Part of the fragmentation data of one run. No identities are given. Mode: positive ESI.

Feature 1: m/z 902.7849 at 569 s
strong (>30%): 603.5262 902.7929
medium (5-30%): 579.4948 605.5196 867.7477 885.7690
weak (<5%): 265.2499 339.2857 551.4605 561.4941 565.4886 575.5037 577.4828 589.5201 591.5057 591.5432 601.5187 602.5234 604.5334 615.4955 615.5350 617.5216 629.5369 630.5692 631.5247 633.5432 884.7806 897.7466

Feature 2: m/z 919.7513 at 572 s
strong (>30%): 602.5238 604.5374 884.7796
medium (5-30%): 576.5067 601.5206 603.5338 619.5272 620.5338 630.5526 866.7626 902.7878
weak (<5%): 339.2935 340.2935 549.4835 573.4831 574.4862 575.5031 577.5182 578.5201 605.5477 628.5399 629.5534 631.5610 632.5719 883.7857 901.7953

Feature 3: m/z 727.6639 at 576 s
strong (>30%): 727.6631
medium (5-30%): 453.3914 454.3997 467.4056 468.4129 481.4249 482.4289 496.4360 510.4586 524.4758
weak (<5%): 211.2056 314.2688 340.3007 341.3004 426.3841 427.4067 440.3773 495.4342 509.4539 509.4799 523.4758 537.4854 538.4786 538.4965 686.4294 692.6414 692.6745 692.7101

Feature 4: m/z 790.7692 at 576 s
strong (>30%): 491.4094 493.4258 519.4406 547.4723 575.5035
medium (5-30%): 508.5063 521.4565 545.4545 549.4880 573.4870 601.5179 603.5357 773.6653
weak (<5%): 135.1168 237.2199 263.2370 265.2525 283.2259 311.2571 339.2892 465.3914 517.4246 520.4471 526.5178 605.5479 755.6487 772.7579 788.1705

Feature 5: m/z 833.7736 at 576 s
strong (>30%): 534.4883 816.7418
weak (<5%): 59.0628 270.2433 309.2832 355.0698 357.0744 534.4260 536.5038 552.4960 560.5118 562.5201 576.5049 577.5130 814.1053 816.6476

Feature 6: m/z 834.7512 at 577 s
strong (>30%): 535.4938 549.4865 817.7501
medium (5-30%): 88.1125 521.4617 523.4801 534.4831 547.4779 551.4990 575.5033 577.5103
weak (<5%): 59.0633 285.2502 309.2806 311.2548 313.2649 357.0744 523.4619 537.5153 561.5004 562.5257 563.4901 563.5294 577.5488 589.4874 603.5245 816.7581 817.6718

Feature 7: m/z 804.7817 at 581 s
strong (>30%): 522.5231 786.7669 804.7725
medium (5-30%): 505.4251 507.4379 519.4417 533.4567 535.4717 540.5375 547.4736 561.4861 573.4919
weak (<5%): 266.2839 284.2935 413.2642 414.2717 479.4100 504.5144 534.4670 545.4564 549.4855 563.5001 563.5225 575.4977 575.5269 587.4996 601.5291 787.6815

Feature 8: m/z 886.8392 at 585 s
strong (>30%): 575.5027 603.5339 869.7184
medium (5-30%): 88.1125 339.2895 573.4863 587.4677 601.5190 851.7136
weak (<5%): 231.1734 311.2575 569.4579 577.5188 589.4824 597.4854 599.5038 602.5222 604.5362 615.5003 627.5336 629.5505 731.5828 868.7841

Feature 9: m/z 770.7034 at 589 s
strong (>30%): 770.7046
medium (5-30%): 469.4182 470.4226 496.4398 497.4461 523.4636 524.4699 525.4708 552.5014 629.5439
weak (<5%): 467.4214 468.4171 471.4224 494.4358 495.4395 498.4474 499.4509 521.4660 522.4673 526.4755 549.4808 551.4982 553.4877 553.5190 580.5425 581.5390 705.4606 753.6811

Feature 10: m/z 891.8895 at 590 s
strong (>30%): 891.8821
medium (5-30%): 88.1134 547.4717 577.5211 578.5259 591.4985 592.5026 603.5341 604.5375 809.6647 874.7580
weak (<5%): 339.2929 522.5243 545.4554 574.4928 576.5073 593.5118 599.5160 617.5176 619.5515 620.5480 621.4808 631.5648 632.5678 797.6538 804.7775 823.6448 856.7407

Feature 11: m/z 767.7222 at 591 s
strong (>30%): 468.4121 493.4252 494.4290 495.4416 496.4439 521.4550 522.4604 524.4772 550.4929 578.5214
medium (5-30%): 467.4092 523.4742 549.4882 551.5035 552.5081 577.5164
weak (<5%): 285.2420 313.2724 314.2791 466.3969 606.5540 626.5247 750.6672

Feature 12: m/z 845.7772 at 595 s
strong (>30%): 545.4567 546.4608 547.4727 548.4763 573.4882 574.4919 576.5060 602.5229 604.5379 828.7173
medium (5-30%): 339.2899 520.4423 550.4884 575.5016 601.5200 603.5342 810.7055
weak (<5%): 263.2367 311.2575 312.2618 340.2937 519.4409 521.4547 522.4587 549.4873 563.5215 600.5076 843.0378

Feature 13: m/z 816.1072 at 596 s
strong (>30%): 547.4702
medium (5-30%): 493.4529 516.5114 543.4565 545.4595 549.5013 575.5037 577.5366 785.6516
weak (<5%): 135.1156 184.0703 233.2259 311.2502 543.4193 573.4802 573.5073 781.6870 798.7674 798.7964 814.1163

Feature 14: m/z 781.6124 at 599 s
strong (>30%): 197.0810 481.4265 482.4296 496.4465 507.4413 508.4463 509.4554 510.4609 521.4582 522.4565 524.4767 535.4755 536.4749 538.4941 550.4909 564.5099
medium (5-30%): 493.4270 494.4278 495.4399 523.4715 537.4899 549.4861 552.5098 563.5027 577.5211 578.5225 585.5377 764.7004

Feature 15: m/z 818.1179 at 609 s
strong (>30%): 519.4472 535.4774 547.4737 549.4860 549.5042 573.5012 575.5317
medium (5-30%): 495.4346 519.4172 519.4719 521.4473 523.4330 545.4449 545.4830 549.4608 563.4830 563.5061 575.4901 577.5200 603.5385 760.5840 800.7718
weak (<5%): 211.2081 313.2693 509.4756

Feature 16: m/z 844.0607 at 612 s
strong (>30%): 575.5082 577.5115
medium (5-30%): 97.1022 123.1210 233.1873 339.2761 521.4528 521.4973 544.5405 545.4436 545.4686 545.4895 547.4537 547.4733 549.4855 573.4836 573.5125 574.5035 601.5057 603.5529 813.6658 813.7025
weak (<5%): 265.2530 339.3049 549.5120 571.4476 575.4630 603.5165

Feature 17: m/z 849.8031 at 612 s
strong (>30%): 548.4749 549.4802 550.4849 551.4936 552.4966 576.5038 577.5123 578.5139 604.5336 605.5421 606.5447
medium (5-30%): 340.2929 523.4669 524.4730 547.4709 574.4899 575.4964 579.5247 580.5237 602.5226 603.5255 832.7401
weak (<5%): 312.2630 339.2898 341.2945 522.4557 814.7259 847.0425

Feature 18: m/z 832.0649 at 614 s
strong (>30%): 281.0507 355.0713
medium (5-30%): 147.0645 221.0847 266.9937 285.2369 295.0988 341.0129 400.9691 415.0480 429.0775 429.0995 503.1154 547.4666 549.4785 550.5021 573.4931 575.4752 575.5175 577.1439 577.5189 603.5508 813.7075 814.7978
weak (<5%): 339.3001 341.0286 561.4912 573.5283

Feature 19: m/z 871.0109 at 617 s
strong (>30%): 233.1907 547.4716 571.4741 573.4874 601.5163 603.5355
medium (5-30%): 271.2426 313.2734 339.2920 545.4612 549.4875 561.4877 563.5079 575.5090 587.4996 589.5156 597.4850 599.5002 627.5437 853.7168
weak (<5%): 265.2444 289.2570 523.4773 577.5278 835.6992 852.8197 853.7437 853.7753

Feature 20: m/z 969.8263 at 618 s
strong (>30%): 88.1137 578.5228
medium (5-30%): 89.1165 575.5020 576.5070 577.5149 603.5314 604.5338 656.5686 952.8026

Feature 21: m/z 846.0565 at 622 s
strong (>30%): 547.4591 547.4858 549.4846 573.4841 575.4948 577.5205
medium (5-30%): 247.2417 266.2617 339.2864 523.4877 545.4465 548.4982 573.5169 574.4948 575.5389 576.5013 577.4920 601.5228 603.5354 603.5575 827.7146 829.7418
weak (<5%): 265.2527 285.2423 523.4683 577.5537 829.7053

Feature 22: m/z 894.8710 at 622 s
strong (>30%): 894.8663
medium (5-30%): 264.2678 612.6091
weak (<5%): 390.3711 891.9908

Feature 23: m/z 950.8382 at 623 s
strong (>30%): 575.5043 603.5350 651.5346 933.7921
medium (5-30%): 313.2542 339.2883 341.2834 577.5187 599.5030 601.5193 625.5196 627.5337 629.5483 653.5508 677.5502 679.5657 915.7773
weak (<5%): 265.2523 295.2417 311.2579 323.2722 549.4878 573.4875 604.5419 605.5410 655.5662 705.5838 947.7753

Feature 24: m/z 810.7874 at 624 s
strong (>30%): 537.4880 551.5032
medium (5-30%): 509.4514 523.4726 565.5186
weak (<5%): 239.2356 579.5336

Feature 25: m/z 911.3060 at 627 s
strong (>30%): 911.3052
medium (5-30%): 606.8494 607.8519 608.8629 609.8591 610.8741
weak (<5%): 431.0922 433.0799 446.1211 559.4690 587.4973 591.5238 603.5370 607.8843 611.8658 611.8900 611.9059 612.8889 613.8801 613.9180 629.5502 656.5931

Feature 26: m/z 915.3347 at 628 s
strong (>30%): 610.8746 611.8795 915.3356
medium (5-30%): 612.8878 613.8947
weak (<5%): 589.5078 590.5233 591.5273 592.5316 603.5355 604.5364 605.5476 609.8657 613.5219 614.5192 614.8884 615.5328 616.5306 617.5585 627.5291 628.5341 629.5397 632.6353 650.6491 896.8840 897.7897 897.8942 898.7798

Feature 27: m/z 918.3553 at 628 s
strong (>30%): 613.8923 918.3555
medium (5-30%): 612.8853 614.8947

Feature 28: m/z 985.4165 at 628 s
strong (>30%): 102.1281 985.4142
medium (5-30%): 88.1141 103.1332 282.0489 601.5137 603.5274 604.5426 653.5478 677.5585 968.7263
weak (<5%): 60.0786 103.0894 355.0699 356.0694 357.0768 431.0732 433.0946 506.1057 564.5063 590.5116 602.5163 603.5640 703.5765 976.8140 976.8703 982.1623 982.7241

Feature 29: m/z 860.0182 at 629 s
strong (>30%): 577.5189 603.5323
medium (5-30%): 289.2617 290.2540 551.5054 552.4968 553.5142 553.5358 561.4772 561.5088 563.5042 575.5084 589.5003 589.5311 591.5445
weak (<5%): 313.2742 552.5134 574.4965

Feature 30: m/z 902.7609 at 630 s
strong (>30%): 577.5178 578.5220 579.5253 602.5225 603.5280 604.5383 605.5411 629.5432 885.7817
medium (5-30%): 271.2415 272.2453 289.2527 290.2559 313.2730 314.2780 339.2892 340.2932 550.4885 575.4982 576.5067 601.5185 627.5331 628.5388 630.5554 631.5585 632.5682 633.5735 867.7694

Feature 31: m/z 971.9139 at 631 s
strong (>30%): 88.1126
medium (5-30%): 89.1158 578.5155
weak (<5%): 577.5341 954.8108

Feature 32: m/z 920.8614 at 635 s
strong (>30%): 920.8531
medium (5-30%): 88.1130
weak (<5%): 59.0629 264.2688 577.5027 577.5321 578.5179 603.5380 604.5479 860.7610 903.9121

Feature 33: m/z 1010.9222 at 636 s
strong (>30%): 88.1130 102.1261 603.5310 603.5605 604.5359 604.5574
medium (5-30%): 348.1874 578.5252 605.5492 626.5236 909.8010 950.7227 950.7727

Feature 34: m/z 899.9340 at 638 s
strong (>30%): 575.5038 576.5089 577.5227 601.5205 603.5372
medium (5-30%): 265.2707 271.2384 289.2530 313.2719 339.2881 574.4979 599.4871 599.5087 600.4941 600.5153 600.5993 602.5317 604.5360 627.5396 628.5359 629.5490 630.5460 630.5853 881.7551 882.7614 883.7708 883.8085
weak (<5%): 882.9080

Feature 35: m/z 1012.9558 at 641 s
strong (>30%): 102.1279
weak (<5%): 60.0826

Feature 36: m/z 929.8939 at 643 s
strong (>30%): 577.5186 578.5217 603.5347 604.5371 605.5503 606.5526 629.5498 630.5525 656.5684 912.8090
medium (5-30%): 317.2835 339.2888 340.2932 601.5190 602.5234 627.5351 628.5385 631.5693 632.5702 655.5651 658.5850 894.8006 926.8663
weak (<5%): 265.2527 289.2523 313.2732 318.2878 660.5977

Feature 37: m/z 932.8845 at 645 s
strong (>30%): 604.5378 605.5388 631.5627 632.5685 633.5720
medium (5-30%): 603.5314 606.5488 607.5521 608.5558 915.8221
weak (<5%): 609.5568 629.5429 630.5468 929.8751

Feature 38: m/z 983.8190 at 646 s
strong (>30%): 604.5379 605.5411 683.5885 684.5917 966.8480
medium (5-30%): 340.2922 603.5338 606.5440 630.5488 631.5559 632.5557 656.5682 657.5692 658.5756 681.5837 682.5840 948.8385
weak (<5%): 339.2918 341.2958 343.2997 344.3034 345.3072 629.5468 655.5660 659.5934 965.8446 980.7315

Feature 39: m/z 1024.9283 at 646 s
strong (>30%): 1024.9257
medium (5-30%): 88.1127

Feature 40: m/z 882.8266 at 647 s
strong (>30%): 882.8250
medium (5-30%): 579.5270 580.5315 581.5364 582.5433 583.5441 607.5576 608.5590 609.5618
weak (<5%): 552.5174 554.5057 577.5197 578.5275 606.5557 865.8071

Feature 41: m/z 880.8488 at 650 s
strong (>30%): 578.5210 579.5275 580.5372 581.5420 606.5541 607.5574
medium (5-30%): 552.5080 577.5195 605.5489
weak (<5%): 550.4905 551.5024 553.5138 593.5436 608.5692 609.5695 635.5842 863.7957

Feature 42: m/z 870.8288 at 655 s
strong (>30%): 582.5436 870.8207
medium (5-30%): 580.5355 581.5399 583.5515
weak (<5%): 184.0777 547.4774 573.4991 579.5500 579.6969 580.5140 601.5303 603.5355

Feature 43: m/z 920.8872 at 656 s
strong (>30%): 593.5411 604.5370 605.5428 619.5615 620.5705 621.5732
medium (5-30%): 591.5314 592.5369 603.5342 606.5555 607.5536 618.5518 631.5693 632.5698 633.5740 635.5834 646.5837 647.5881 903.8295
weak (<5%): 564.5084 565.5123 578.5220 579.5217 594.5500 617.5532 634.5873 649.6036 661.6071

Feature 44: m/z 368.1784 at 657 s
strong (>30%): 88.1128 89.1180
medium (5-30%): 243.2185
weak (<5%): 72.0470 81.0732 90.1181 102.1319 127.0856 217.2001 302.3022

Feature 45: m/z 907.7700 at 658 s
strong (>30%): 580.5381 605.5514 606.5549 608.5702 633.5822 634.5868
medium (5-30%): 524.4736 551.5057 552.5058 577.5186 578.5213 579.5346 592.5397 607.5663 620.5657 662.6166
weak (<5%): 523.4747 591.5331 604.5424 619.5659 625.5172 661.6136 890.8268 904.9449

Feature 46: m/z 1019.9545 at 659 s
strong (>30%): 1019.9437
medium (5-30%): 369.3513 937.8284 987.8312
weak (<5%): 102.1306 104.0702 161.1322 259.2453 367.3411 633.5736 651.6189 674.6039 731.6813 736.6531 737.6426 737.7003 950.8224 961.8240 961.8588 1002.8759

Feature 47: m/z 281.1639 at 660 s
strong (>30%): 149.0231 150.0265 151.0280
medium (5-30%): 206.0880 207.0923 281.1670
weak (<5%): 65.0390 93.0365 95.0360 121.0279 122.0319 123.0345 126.0866 205.0855

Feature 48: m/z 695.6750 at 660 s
strong (>30%): 369.3504 370.3554
medium (5-30%): 580.5385
weak (<5%): 135.1153 147.1163 149.1296 161.1325 162.1375 175.1454 203.1795 215.1837 233.2236 243.2121 244.2189 287.2705 369.1755 678.6030 678.6339

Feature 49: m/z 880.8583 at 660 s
strong (>30%): 579.5336 607.5658
medium (5-30%): 551.5021 593.5500
weak (<5%): 495.4377 523.4741 580.5345 635.5959

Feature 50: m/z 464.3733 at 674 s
strong (>30%): 74.0974 464.3687
weak (<5%): 185.1628 208.0629 447.2932

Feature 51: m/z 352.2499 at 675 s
strong (>30%): 74.0976
weak (<5%): 279.0859 293.2409

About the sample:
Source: Homo sapiens
Sample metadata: medium: delipidated serum DMEM; method: positive mode QTOF lipidomics; treatment: oleic acid 200 uM; genotype: non-targeting shRNA control; time: 24 h; strain: HuH-7 Lok; material: cultured hepatoma cells
Data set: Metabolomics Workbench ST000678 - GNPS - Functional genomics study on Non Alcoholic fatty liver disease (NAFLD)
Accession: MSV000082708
